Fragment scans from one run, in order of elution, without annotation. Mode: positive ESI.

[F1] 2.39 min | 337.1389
strong (>30%): 337.139
medium (5-30%): 301.117 319.128
weak (<5%): 192.065 246.100 247.108 273.124 275.139 283.107 291.134

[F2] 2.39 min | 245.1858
strong (>30%): 114.091 228.160 245.186
medium (5-30%): 96.081 132.102 227.176
weak (<5%): 79.054 97.065 115.075 209.165

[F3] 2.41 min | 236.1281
strong (>30%): 218.118 236.128
medium (5-30%): 172.112 174.128 177.054 200.107
weak (<5%): 190.123 208.133 218.081 218.154

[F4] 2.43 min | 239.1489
strong (>30%): 89.060 133.086
medium (5-30%): 239.147
weak (<5%): 87.044 107.070 126.091 151.096 177.112 195.124 221.132

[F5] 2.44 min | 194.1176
strong (>30%): 135.044 194.118
medium (5-30%): 176.107 176.143
weak (<5%): 80.050 107.049 148.112 149.060 166.087 176.071

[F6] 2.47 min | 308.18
strong (>30%): 290.104 290.143 290.177
medium (5-30%): 202.087 244.096 248.129 262.146 263.139 290.069 291.134

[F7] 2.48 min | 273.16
strong (>30%): 228.179
medium (5-30%): 96.081 210.168 227.176 255.149 273.160
weak (<5%): 97.084 114.091 226.110 240.125

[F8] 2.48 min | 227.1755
strong (>30%): 227.175
medium (5-30%): 96.081 114.091 209.165
weak (<5%): 79.054 97.065 113.107 115.075

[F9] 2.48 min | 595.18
strong (>30%): 595.184
medium (5-30%): 201.073 249.157 299.109 461.163
weak (<5%): 282.255 304.762 347.130 355.706 389.144

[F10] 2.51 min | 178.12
strong (>30%): 119.049 178.123
medium (5-30%): 91.054
weak (<5%): 88.022 150.091 160.112

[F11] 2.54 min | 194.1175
strong (>30%): 135.044 194.118
medium (5-30%): 176.107
weak (<5%): 106.065 107.049 148.112 166.087 170.973 176.070 176.143

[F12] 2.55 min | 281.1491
strong (>30%): 281.150
medium (5-30%): 245.129 263.139
weak (<5%): 193.097 195.114 208.134 217.134 219.149 237.123 263.104

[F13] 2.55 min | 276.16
strong (>30%): 276.159
weak (<5%): 146.012 184.097 216.102 218.109 230.116 241.108 247.957 258.115 258.148

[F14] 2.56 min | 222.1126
strong (>30%): 176.107 204.102 222.113
medium (5-30%): 147.068 161.084
weak (<5%): 119.049 148.076 163.039 178.123 189.079

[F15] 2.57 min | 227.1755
strong (>30%): 227.176
medium (5-30%): 96.081 114.091 209.165
weak (<5%): 79.054 97.065 109.065 113.107 115.075 199.119

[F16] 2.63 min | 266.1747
strong (>30%): 266.173
medium (5-30%): 248.090 248.127
weak (<5%): 174.092 198.111 202.086 220.097 220.133 230.080 248.166

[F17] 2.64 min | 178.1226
strong (>30%): 119.049 178.123
medium (5-30%): 91.054
weak (<5%): 118.086 136.073 137.077 150.091 160.076 160.112

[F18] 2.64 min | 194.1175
strong (>30%): 135.044 194.118
medium (5-30%): 151.075
weak (<5%): 107.049 136.076 148.075 163.061 176.071 176.107 181.072

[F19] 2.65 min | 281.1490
strong (>30%): 281.150
medium (5-30%): 168.102 219.150 245.129 263.139
weak (<5%): 124.076 193.097 217.133 263.104 264.124

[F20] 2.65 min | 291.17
strong (>30%): 226.110 240.126 255.149 273.159 291.172
medium (5-30%): 227.119 273.125
weak (<5%): 247.090 259.115 274.107

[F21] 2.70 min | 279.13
strong (>30%): 279.134
medium (5-30%): 149.024 163.087 233.129 261.123
weak (<5%): 216.103 217.135 234.113 243.113 261.160

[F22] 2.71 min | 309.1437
strong (>30%): 291.134 309.144
medium (5-30%): 223.108 247.144 263.139 265.155 273.124
weak (<5%): 229.133 246.113 291.096

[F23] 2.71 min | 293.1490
strong (>30%): 293.150
medium (5-30%): 275.139
weak (<5%): 181.086 203.117 231.114 231.149 247.144 257.128 275.102 276.124

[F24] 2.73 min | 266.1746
strong (>30%): 266.175
medium (5-30%): 248.128
weak (<5%): 202.123 204.102 206.154 220.097 220.134 230.118 248.091 248.166

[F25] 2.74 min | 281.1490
strong (>30%): 281.150
medium (5-30%): 147.091 165.102 245.129 263.139
weak (<5%): 124.076 195.113 235.145 263.104 264.123

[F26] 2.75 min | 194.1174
strong (>30%): 135.044 194.116
medium (5-30%): 176.107
weak (<5%): 107.049 136.076 137.083 161.084 170.972 176.071 176.141

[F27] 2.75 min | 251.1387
strong (>30%): 233.129 251.139
medium (5-30%): 122.060 140.071 176.107 215.118 233.092 234.113
weak (<5%): 138.055 205.134

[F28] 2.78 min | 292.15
strong (>30%): 233.092 274.108 274.145 275.139
medium (5-30%): 202.123 239.092 246.113 246.150 257.102 264.196

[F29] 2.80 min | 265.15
strong (>30%): 229.097 247.108 247.144
medium (5-30%): 176.107 203.118 219.116 221.129 229.132 248.128
weak (<5%): 248.092

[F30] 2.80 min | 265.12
strong (>30%): 229.097 247.108 265.118
medium (5-30%): 176.107 203.118 219.116 221.129 229.132 247.144 248.128

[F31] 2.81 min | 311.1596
strong (>30%): 179.118 311.159
medium (5-30%): 192.102 248.128 249.160 275.138 293.111 293.149 294.097 294.133

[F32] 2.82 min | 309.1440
strong (>30%): 291.133 309.144
medium (5-30%): 124.076 247.145 263.138 265.153 273.123 274.107 291.096 292.118

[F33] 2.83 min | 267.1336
strong (>30%): 231.113 249.123 267.134
medium (5-30%): 203.119 221.129
weak (<5%): 119.086 204.102 222.113 249.159 250.107

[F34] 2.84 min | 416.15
strong (>30%): 271.096 317.101 335.112 345.096 345.134 363.107 363.145 381.118 399.129
medium (5-30%): 289.106

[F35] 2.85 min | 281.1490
strong (>30%): 281.149
medium (5-30%): 147.092 263.139
weak (<5%): 217.137 218.117 235.145 245.128 246.113 263.103 264.123

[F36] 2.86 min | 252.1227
strong (>30%): 234.113
medium (5-30%): 190.086 208.097 216.102 234.079 252.123
weak (<5%): 104.107 188.107 206.116 234.150

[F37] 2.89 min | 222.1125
strong (>30%): 204.102 222.113
medium (5-30%): 119.049 161.083 176.107 178.122 204.138
weak (<5%): 163.039 163.076 172.112

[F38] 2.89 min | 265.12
strong (>30%): 229.097 247.108 265.118
medium (5-30%): 247.144 248.092
weak (<5%): 175.087 176.107 192.101 219.116 220.108

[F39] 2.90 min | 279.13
strong (>30%): 261.123 279.134
medium (5-30%): 233.131 243.113
weak (<5%): 137.096 149.024 215.118 216.102 261.159 262.107

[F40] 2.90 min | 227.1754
strong (>30%): 100.112 209.165 227.175
weak (<5%): 83.086 117.139 139.086

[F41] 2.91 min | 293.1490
strong (>30%): 206.118 293.150
medium (5-30%): 247.144 275.139
weak (<5%): 123.079 231.150 249.160 265.155 275.102 276.123

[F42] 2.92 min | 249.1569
strong (>30%): 249.158
medium (5-30%): 152.071 231.113
weak (<5%): 157.101 161.096 162.091 189.089 203.120 216.090 231.147

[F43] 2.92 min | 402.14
strong (>30%): 303.085 303.122 321.096 321.132 331.117 339.109 349.091 349.129 367.102 367.139

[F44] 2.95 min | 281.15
strong (>30%): 281.149
medium (5-30%): 147.092 263.139
weak (<5%): 165.102 192.102 217.136 235.145 245.128 263.105 264.124

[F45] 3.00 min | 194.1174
strong (>30%): 135.044 194.117
medium (5-30%): 150.091 176.107
weak (<5%): 107.049 148.075 148.112 168.102 176.034 176.071

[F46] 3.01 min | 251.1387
strong (>30%): 215.118 233.129 251.139
medium (5-30%): 150.078
weak (<5%): 124.076 136.076 200.094 206.118 233.092 234.112

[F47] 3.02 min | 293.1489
strong (>30%): 293.150
medium (5-30%): 275.138
weak (<5%): 201.090 247.106 247.146 249.160 258.112 261.125 275.102 276.124

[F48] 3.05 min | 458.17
strong (>30%): 285.112 313.105 341.102 359.111 377.124 387.104 405.117 423.131 440.147 447.348

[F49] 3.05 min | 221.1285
strong (>30%): 203.118 221.129
medium (5-30%): 175.124 188.094
weak (<5%): 133.102 147.081 160.100 161.096 174.985 175.075

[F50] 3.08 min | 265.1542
strong (>30%): 247.144 265.154
medium (5-30%): 219.150 247.109
weak (<5%): 138.103 203.118 203.154 206.118 219.113 229.136

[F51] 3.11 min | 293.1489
strong (>30%): 293.149
medium (5-30%): 275.138
weak (<5%): 136.075 219.070 220.120 229.086 247.145 261.124 275.103 276.123

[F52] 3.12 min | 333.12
strong (>30%): 275.110
medium (5-30%): 315.131
weak (<5%): 149.060 177.090 183.117 217.104 287.136 298.100 315.092 315.165

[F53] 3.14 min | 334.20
strong (>30%): 334.202
medium (5-30%): 236.176 254.186
weak (<5%): 218.165 253.107 272.165 281.102 299.112 316.125 316.157

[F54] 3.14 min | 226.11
strong (>30%): 137.060 208.097 226.108
medium (5-30%): 180.102 209.081
weak (<5%): 109.065 165.055 180.085 184.969 208.170

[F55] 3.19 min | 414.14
strong (>30%): 315.120 333.097 333.134 350.127 361.091 361.129 379.096 379.144 396.123 397.107

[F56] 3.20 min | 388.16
strong (>30%): 243.101 289.106 307.081 307.117 317.101 325.128 335.112 335.149 353.123 371.135

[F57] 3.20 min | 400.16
strong (>30%): 273.112 301.106 319.118 337.128 347.113 347.150 365.085 365.124 383.134
medium (5-30%): 329.101

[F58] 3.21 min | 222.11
strong (>30%): 176.107 204.102 222.113
medium (5-30%): 119.049 161.084 163.039 178.123 194.118 204.136
weak (<5%): 204.065

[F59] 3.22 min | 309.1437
strong (>30%): 291.133 309.143
medium (5-30%): 180.102 246.112 247.145 263.139 265.155 273.121 291.093 292.116

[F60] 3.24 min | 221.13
strong (>30%): 203.118 221.129
medium (5-30%): 174.079 175.087
weak (<5%): 133.101 146.084 161.096 175.111 175.123 177.139

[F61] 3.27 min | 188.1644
strong (>30%): 88.076 142.123 188.164
medium (5-30%): 123.117 132.102
weak (<5%): 81.070 85.065 114.092 170.060

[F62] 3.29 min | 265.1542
strong (>30%): 229.134 265.155
medium (5-30%): 247.144
weak (<5%): 179.118 201.141 219.113 220.097 247.107 248.091 248.128

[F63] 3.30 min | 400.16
strong (>30%): 273.112 301.106 319.118 329.101 337.129 347.113 347.149 365.124 382.151 383.134

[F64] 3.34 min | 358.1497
strong (>30%): 259.098 277.107 295.119 305.101 305.138 323.112 341.124
medium (5-30%): 231.101 323.149 340.139

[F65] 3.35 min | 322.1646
strong (>30%): 322.165
weak (<5%): 138.128 230.154 244.095 258.149 276.124 276.159 304.081 304.119 304.154

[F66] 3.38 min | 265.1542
strong (>30%): 265.156
medium (5-30%): 120.081 159.080 166.086 206.117 247.107 247.145
weak (<5%): 131.086 145.101 177.091

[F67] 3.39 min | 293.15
strong (>30%): 293.150
medium (5-30%): 124.076 161.107 243.113 247.143 261.123 275.139
weak (<5%): 154.086 275.103 276.122

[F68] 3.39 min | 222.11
strong (>30%): 204.102 222.113
medium (5-30%): 175.063 176.071 176.106 204.137
weak (<5%): 119.049 163.039 178.122 194.117

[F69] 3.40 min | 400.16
strong (>30%): 301.106 319.117 337.128 347.113 347.149 365.123 383.135
medium (5-30%): 273.112 329.101 365.086

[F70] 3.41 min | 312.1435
strong (>30%): 266.139 294.133 312.145
medium (5-30%): 161.096 230.117 248.128 250.143 276.123 294.097 294.172

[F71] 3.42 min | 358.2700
strong (>30%): 114.091 228.160 358.270
medium (5-30%): 89.060 103.039 132.102 227.176 245.186 340.260 341.244

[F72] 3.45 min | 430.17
strong (>30%): 141.055 205.107 303.122 313.106 331.117 349.128 359.113 377.123 377.161 395.135

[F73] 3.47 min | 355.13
strong (>30%): 223.087
medium (5-30%): 273.112 291.124 319.119 337.133
weak (<5%): 103.039 173.096 231.100 245.116 338.122

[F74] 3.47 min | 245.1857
strong (>30%): 86.097
medium (5-30%): 85.040
weak (<5%): 93.070 109.065 132.102 135.081 163.075 181.086 199.110 209.080

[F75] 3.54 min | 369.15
strong (>30%): 259.096 287.091 287.128 305.101 333.097 333.134 351.105 351.152 369.152
medium (5-30%): 231.101

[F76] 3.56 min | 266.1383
strong (>30%): 248.128 266.138
medium (5-30%): 85.028 194.118 202.123 230.118 248.092
weak (<5%): 154.123 222.113 230.083

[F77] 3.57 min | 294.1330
strong (>30%): 276.122 294.133
medium (5-30%): 230.117 234.934 248.128
weak (<5%): 154.018 188.107 191.093 202.122 258.111

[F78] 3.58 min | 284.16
strong (>30%): 284.160
medium (5-30%): 170.092 266.150
weak (<5%): 156.077 222.161 238.107 240.135 240.170 248.139 266.106

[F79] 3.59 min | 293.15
strong (>30%): 275.139 293.150
weak (<5%): 229.137 231.150 247.144 248.128 249.160 257.130 261.124 276.123

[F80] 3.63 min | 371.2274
strong (>30%): 89.060 133.086
medium (5-30%): 177.112
weak (<5%): 87.044 107.070 131.071 221.138 283.174 335.114 371.228

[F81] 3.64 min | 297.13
strong (>30%): 297.130
weak (<5%): 145.101 151.039 173.096 187.112 191.106 215.106 233.116 279.127 280.117

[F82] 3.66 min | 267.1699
strong (>30%): 231.149 267.170
medium (5-30%): 203.155 221.130 249.123 249.160
weak (<5%): 111.044 129.055 143.070 250.106

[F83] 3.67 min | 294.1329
strong (>30%): 276.122 294.133
medium (5-30%): 155.107 230.117 241.143 248.128
weak (<5%): 87.044 202.123 258.112 259.154

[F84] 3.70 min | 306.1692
strong (>30%): 306.170
medium (5-30%): 96.081 228.138 256.133 274.144 288.159
weak (<5%): 109.065 205.086 253.107 260.164

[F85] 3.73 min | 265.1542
strong (>30%): 229.134 265.155
medium (5-30%): 247.144
weak (<5%): 105.070 201.090 201.140 214.110 219.102 247.107 248.128

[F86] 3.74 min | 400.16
strong (>30%): 273.113 301.109 301.145 319.120 337.130 347.115 347.152 365.126 365.163 383.132

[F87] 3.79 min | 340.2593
strong (>30%): 209.165 322.248 340.259
medium (5-30%): 96.081 113.107 114.091 226.191 227.175
weak (<5%): 208.181 228.159

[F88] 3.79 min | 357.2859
strong (>30%): 322.249 340.260
medium (5-30%): 96.081 114.091 209.165 227.176
weak (<5%): 113.107 226.192 247.096 293.102

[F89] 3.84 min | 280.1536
strong (>30%): 85.029 280.154
medium (5-30%): 91.054 221.081 262.106 262.144
weak (<5%): 144.102 217.106 218.118 234.112

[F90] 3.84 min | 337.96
strong (>30%): 278.883 337.957
medium (5-30%): 197.967 199.965
weak (<5%): 274.109 292.116 293.148 320.114 320.151

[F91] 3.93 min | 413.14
strong (>30%): 173.095 285.111 303.120 313.106 331.117 349.129 359.112 377.122 378.119 395.128

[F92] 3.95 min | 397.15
strong (>30%): 241.122 287.128 297.112 315.122 333.134 351.146 361.130 379.141 380.139 397.147

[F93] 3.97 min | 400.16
strong (>30%): 301.107 301.144 319.118 319.155 337.130 347.114 347.151 365.125 365.162 383.131

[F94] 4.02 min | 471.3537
strong (>30%): 471.354
medium (5-30%): 114.091 209.165 227.176 228.160 245.186 322.249 341.244 358.270 453.343

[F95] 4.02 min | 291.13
strong (>30%): 245.129 273.123 291.134
medium (5-30%): 124.076 200.107 202.123 228.102 230.120 246.112 274.107

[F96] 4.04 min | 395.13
strong (>30%): 331.118 377.120 395.131
medium (5-30%): 257.117 285.112 313.107 313.143 349.128 359.112 377.163

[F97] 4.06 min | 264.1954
strong (>30%): 264.196
medium (5-30%): 98.096 107.085 121.101 124.112 149.096 167.107
weak (<5%): 123.117 220.206 246.148

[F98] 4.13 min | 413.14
strong (>30%): 285.112 289.107 303.122 313.112 331.117 349.129 367.140 377.120 377.165 395.128

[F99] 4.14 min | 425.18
strong (>30%): 269.117 297.112 315.122 343.117 343.156 361.128 371.151 379.138 389.119 407.129

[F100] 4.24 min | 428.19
strong (>30%): 329.138 347.112 347.149 357.133 365.121 375.106 375.144 393.116 393.156 411.127

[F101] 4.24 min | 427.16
strong (>30%): 257.117 285.112 299.127 317.139 327.122 331.117 345.134 363.144 391.137 409.151

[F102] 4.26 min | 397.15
strong (>30%): 189.091 227.107 269.117 273.112 287.127 315.122 333.134 351.145 361.129 379.138

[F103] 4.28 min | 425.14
strong (>30%): 269.117 297.111 315.122 343.118 343.151 361.128 371.152 389.115 389.168 407.128

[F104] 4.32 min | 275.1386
strong (>30%): 122.060 204.138 230.118 275.138
medium (5-30%): 136.076 159.117 161.096 187.112 188.107 232.134

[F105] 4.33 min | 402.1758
strong (>30%): 275.127 303.122 321.133 331.117 331.154 339.144 349.128 367.101 367.138 385.149

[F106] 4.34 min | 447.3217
strong (>30%): 138.128 373.285 447.321
medium (5-30%): 155.155 201.127 212.164 305.222 355.275 379.260 429.311

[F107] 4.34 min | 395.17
strong (>30%): 285.112 313.143 331.117 331.155 359.151 377.124 377.162 395.171
medium (5-30%): 349.126 359.110

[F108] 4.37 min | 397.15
strong (>30%): 227.107 269.117 273.112 287.128 315.122 333.133 351.147 361.128 379.135 397.145

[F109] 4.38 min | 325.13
strong (>30%): 215.107 261.112 307.118 325.126
medium (5-30%): 173.096 233.117 243.101 279.123 289.143 307.155

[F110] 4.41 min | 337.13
strong (>30%): 273.112 273.148 301.143 319.119 319.156 337.125
medium (5-30%): 227.107 245.117 291.123 319.210

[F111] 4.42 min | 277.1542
strong (>30%): 232.133 277.154
medium (5-30%): 147.117 161.133 189.128 190.123 204.138 231.135 259.140
weak (<5%): 145.101

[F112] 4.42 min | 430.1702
strong (>30%): 303.122 331.117 349.128 359.112 359.150 367.137 377.123 377.161 395.130 413.143

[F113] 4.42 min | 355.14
strong (>30%): 203.107 227.107 231.102 245.117 273.112 291.122 309.133 319.118 337.129 355.137

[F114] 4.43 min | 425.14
strong (>30%): 255.101 301.106 315.122 343.117 343.154 361.128 389.123 389.166 407.126 407.182

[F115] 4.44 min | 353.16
strong (>30%): 215.107 243.101 261.111 271.132 289.106 289.143 317.138 335.112 335.151 353.162

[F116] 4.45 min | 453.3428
strong (>30%): 114.091 209.165 322.248 435.333 453.343
medium (5-30%): 96.081 113.107 226.191 228.159 340.259

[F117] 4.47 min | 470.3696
strong (>30%): 435.333 453.344
medium (5-30%): 114.091 209.165 226.192 228.160 322.249
weak (<5%): 96.081 227.175 340.260

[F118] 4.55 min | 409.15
strong (>30%): 327.122 345.132 373.124 391.136 409.147
medium (5-30%): 299.127 327.159 363.143 373.173 391.180

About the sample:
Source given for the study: environmental samples
Acquired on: Q Exactive
Extract: PPL solid phase extraction
Material: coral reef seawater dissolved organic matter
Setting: coral reef
Project: Coral Reef DOM - HRAMP
MassIVE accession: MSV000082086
